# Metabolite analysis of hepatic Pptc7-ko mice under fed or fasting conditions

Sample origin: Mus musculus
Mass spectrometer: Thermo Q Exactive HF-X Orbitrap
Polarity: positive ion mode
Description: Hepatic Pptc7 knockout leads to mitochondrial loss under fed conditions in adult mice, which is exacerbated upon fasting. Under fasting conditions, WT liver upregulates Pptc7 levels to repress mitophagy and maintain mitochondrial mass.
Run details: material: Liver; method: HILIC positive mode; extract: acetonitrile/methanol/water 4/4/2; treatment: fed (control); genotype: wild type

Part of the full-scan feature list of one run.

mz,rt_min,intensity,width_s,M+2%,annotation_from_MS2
254.2113,0.58,3.4e6,3,-,
337.2734,0.58,3.4e6,2,-,
480.2776,0.59,2.0e7,2,-,
533.3255,0.59,1.1e7,2,-,
498.2883,0.59,9.7e6,2,-,
462.2668,0.59,7.9e6,2,-,
272.2582,0.59,7.0e6,4,-,
516.2990,0.59,5.1e6,2,-,
538.2809,0.59,3.4e6,2,-,
331.2047,0.60,1.1e8,3,4,
764.5221,0.60,7.1e7,3,30,PE 38:6; C43H74NO8P [M+H]+
768.5533,0.60,2.5e7,3,13,
740.5220,0.60,2.0e7,3,-,
790.5373,0.60,1.8e7,3,-,
792.5526,0.60,1.7e7,3,18,
738.5062,0.60,5.6e6,3,-,
762.5054,0.60,5.0e6,7,-,
788.5188,0.60,3.7e6,7,-,
453.1671,0.61,1.3e7,8,-,
716.5222,0.61,1.1e7,3,15,PE 34:2; C39H74NO8P [M+H]+
317.1890,0.61,4.3e6,3,-,
744.5530,0.61,4.1e6,4,-,
353.1865,0.62,7.7e6,5,5,C16H30N2NaO3S+
239.1487,0.63,5.6e6,6,-,
261.1307,0.63,5.2e6,5,-,
321.1306,0.63,4.1e6,6,-,
210.0794,0.63,3.5e6,7,-,
437.1932,0.64,3.5e7,5,-,
232.0613,0.64,5.3e6,4,5,
786.5042,0.65,8.0e6,20,-,
104.9927,0.65,6.7e6,13,-,
266.1723,0.65,4.3e6,6,-,
173.0784,0.66,8.7e6,5,-,
105.0427,0.66,6.7e6,128,-,
298.0967,0.67,5.6e6,11,-,5'-methylthioadenosine; C11H15N5O3S [M+H]+
460.2691,0.67,3.6e6,6,-,C26H38NO6+
537.2595,0.68,2.0e7,9,7,
685.4354,0.81,4.5e6,17,12,
245.1860,0.83,3.8e6,4,-,C12H25N2O3+
254.1725,0.84,3.4e6,4,-,
217.1046,0.85,2.0e7,5,-,
195.1227,0.85,1.2e7,5,-,
316.2117,0.86,1.4e7,3,-,C16H30NO5+
138.0913,0.87,6.3e6,6,-,
173.0784,0.88,8.6e6,7,-,
239.1487,0.89,9.4e6,4,-,
261.1307,0.89,9.3e6,3,-,
123.0556,0.89,8.4e8,16,-,
785.5014,0.89,8.2e6,16,-,
164.0818,0.89,7.6e6,17,-,C8H10N3O+
124.0525,0.89,6.6e6,7,-,
79.0218,0.95,7.3e6,12,5,
210.0794,0.95,4.6e6,4,-,C7H16NO4S+
198.1278,0.96,6.6e8,6,1,C14H16N+
860.5740,0.96,1.7e7,7,21,
321.1307,0.96,1.5e7,3,2,
612.3320,0.96,1.1e7,6,9,
181.1011,0.96,7.3e6,6,-,C14H13+
91.0548,0.97,4.5e7,6,-,
573.3799,0.97,2.1e7,7,8,
132.0809,0.97,8.4e6,6,-,
106.0655,0.97,6.1e6,6,-,
226.1800,1.06,2.1e7,15,-,C13H24NO2+
244.1907,1.06,1.8e7,15,-,C13H26NO3+
266.1725,1.06,7.7e6,9,-,
153.0659,1.07,1.5e7,7,-,
298.0967,1.08,1.8e7,5,1,5'-methylthioadenosine; C11H15N5O3S [M+H]+
156.1383,1.12,6.5e6,5,-,
104.9927,1.14,3.7e6,32,-,
250.0934,1.18,3.3e7,9,1,C10H12N5O3+
144.9822,1.20,6.9e6,49,-,
296.0989,1.20,5.4e6,10,-,C11H14N5O5+
203.0889,1.20,4.7e6,9,-,
111.0557,1.36,1.3e7,28,-,
316.3209,1.42,4.5e6,21,3,C19H42NO2+
288.2896,1.48,1.3e7,22,2,
288.2532,1.58,3.3e6,58,-,Lauryl diethanolamide; C16H33NO3 [M+H]+
243.1829,1.68,3.3e6,5,-,
182.0845,1.79,7.7e6,10,5,C6H16NO3S+
134.0812,1.94,8.7e6,9,-,C5H12NO3+
83.0610,1.94,3.5e6,364,-,
192.1594,1.95,7.2e6,12,-,Triisopropanolamine; C9H21NO3 [M+H]+
147.0764,1.99,5.4e6,8,-,
137.0651,1.99,3.8e6,20,-,
136.0618,2.04,6.6e7,20,-,
798.5079,2.04,7.3e6,15,13,
243.1829,2.12,1.4e7,5,-,
330.3365,2.21,5.0e6,9,3,
102.0666,2.31,5.4e6,15,-,
685.4355,2.33,3.7e6,23,13,
302.3052,2.35,1.4e7,10,2,C18H40NO2+
139.0424,2.45,3.7e6,21,-,C4H11O3S+
930.5503,2.46,7.2e6,26,21,
212.1182,2.47,7.9e6,21,-,
268.1040,2.48,2.1e8,23,1,
274.2738,2.53,7.9e7,14,1,
318.3002,2.65,5.7e6,13,2,
246.2428,2.80,2.2e7,18,1,C14H32NO2+
330.3365,2.84,5.1e6,11,-,
303.3087,2.98,4.1e6,11,-,
302.3053,3.01,2.1e7,12,-,
288.2896,3.09,7.1e6,14,2,
212.1182,3.11,1.1e7,16,-,
274.2740,3.15,1.6e8,13,2,
159.0278,3.15,1.1e7,25,-,
138.0492,3.15,4.1e6,24,-,
137.0459,3.19,7.2e7,24,-,
318.3002,3.32,1.0e7,13,2,
246.2428,3.41,7.0e7,13,1,C14H32NO2+
114.0666,3.51,6.2e7,25,-,C4H8N3O+
776.5125,3.52,6.4e6,19,-,
290.2688,3.56,3.9e6,15,2,C16H36NO3+
130.1592,3.71,9.8e6,39,-,
218.2115,3.75,9.9e7,16,-,
212.1184,3.91,2.4e8,14,1,
874.5646,3.91,8.3e6,14,19,
262.2376,3.91,5.9e6,16,1,
230.2479,4.14,3.6e6,109,-,
174.1853,4.20,1.5e7,16,-,C10H24NO+
331.2049,4.32,1.5e7,53,2,C16H31N2O3S+
353.1868,4.32,3.4e6,51,-,C16H30N2NaO3S+
130.1593,4.57,2.4e8,16,-,
792.6051,4.61,9.0e6,14,18,
528.4526,5.20,4.2e6,18,-,
230.2479,5.28,1.8e7,17,-,
210.1336,5.45,3.5e6,27,-,
502.4367,5.46,5.7e6,17,6,
202.2165,5.60,5.2e6,18,-,
218.2114,5.74,1.8e7,18,-,C12H28NO2+
112.0509,5.80,5.0e6,27,-,C4H6N3O+
174.1853,6.18,8.4e6,18,-,
202.1802,6.40,6.0e7,30,-,
790.5377,6.40,1.4e7,24,-,
791.5411,6.43,7.1e6,24,-,
792.5530,6.49,1.2e7,19,16,C45H79NO8P+
768.5537,6.50,2.7e7,16,-,
663.4539,6.50,2.6e7,186,12,
766.5350,6.50,1.6e7,20,-,
318.3002,6.51,4.7e6,16,3,
764.5226,6.60,6.5e7,12,-,PE 38:6; C43H74NO8P [M+H]+
786.5046,6.60,6.8e6,16,-,
762.5059,6.60,5.2e6,18,-,C41H74NNaO8P+
770.5612,6.60,3.6e6,18,-,
104.9927,6.63,3.8e6,9,-,
740.5226,6.67,2.6e7,9,-,
738.5068,6.67,5.1e6,13,-,PE 36:5; C41H72NO8P [M+H]+
104.9927,6.71,4.4e6,5,-,
104.9927,6.75,4.5e6,5,-,
742.5378,6.77,9.9e6,9,-,
744.5536,6.81,9.9e6,8,15,
716.5228,6.86,2.4e7,8,15,PE 34:2; C39H74NO8P [M+H]+
104.9927,6.87,5.1e6,14,-,
138.1278,6.88,5.1e6,100,-,C9H16N+
302.1961,6.92,5.6e6,19,2,
291.0698,6.96,3.5e6,9,-,
137.0458,6.98,1.9e7,8,-,
269.0880,6.99,5.1e6,8,-,
854.5677,7.01,6.5e6,7,-,C48H82NNaO8P+
832.5843,7.02,5.8e7,7,-,
830.5677,7.02,2.2e7,9,-,
627.5344,7.02,1.1e7,6,13,
856.5816,7.02,6.0e6,7,-,C48H84NNaO8P+
834.5998,7.03,9.0e7,8,19,PC 40:6; C48H84NO8P [M+H]+
828.5511,7.03,2.3e7,13,-,
820.5840,7.03,5.0e6,8,-,C47H83NO8P+
810.5999,7.04,9.9e7,9,24,PC 38:4; C46H84NO8P [M+H]+
806.5692,7.05,3.9e8,9,27,PC 38:6; C46H80NO8P [M+H]+
804.5522,7.05,2.8e7,10,-,
782.5690,7.06,2.9e8,9,-,
796.5832,7.06,4.3e6,9,28,
784.5827,7.14,1.2e8,9,-,
786.5998,7.15,1.5e8,8,16,PC 36:2; C44H84NO8P [M+H]+
756.5538,7.15,6.2e7,9,-,
780.5521,7.15,5.7e7,13,-,C42H80NNaO8P+
772.5839,7.15,7.6e6,9,25,C43H82NO8P [M+H]+
778.5367,7.15,4.6e6,11,-,C42H78NNaO8P+
770.5698,7.15,3.8e6,8,-,C43H80NO8P [M+H]+
758.5694,7.16,7.3e8,9,29,C42H81NO8P+
744.5545,7.18,6.0e6,8,-,C41H78NO8P [M+H]+
796.5246,7.18,5.3e6,8,29,C42H80KNO8P+
732.5538,7.20,3.1e7,6,-,
730.5382,7.20,7.1e6,6,-,C40H77NO8P+
746.5682,7.20,3.4e6,7,17,
734.5687,7.21,2.5e7,4,11,
663.4536,7.22,6.6e6,10,-,
247.1665,7.24,3.7e6,7,-,
102.0918,7.24,3.5e6,6,-,C5H12NO+
88.0762,7.25,2.9e7,9,-,
118.1229,7.25,8.4e6,9,-,C6H16NO+
150.1125,7.25,3.8e6,7,-,
664.4569,7.25,3.3e6,10,-,
750.5221,7.26,4.2e6,7,21,
144.1383,7.30,3.4e6,7,-,
426.3576,7.31,6.6e6,5,-,C25H48NO4+
424.3419,7.32,4.5e6,5,-,C25H46NO4+
854.5676,7.33,1.0e7,5,-,C48H82NO8P [M+Na]+
86.0970,7.33,4.9e6,10,-,
104.9927,7.34,4.5e6,10,-,
832.5841,7.36,7.8e7,3,-,
856.5817,7.36,1.1e7,3,28,
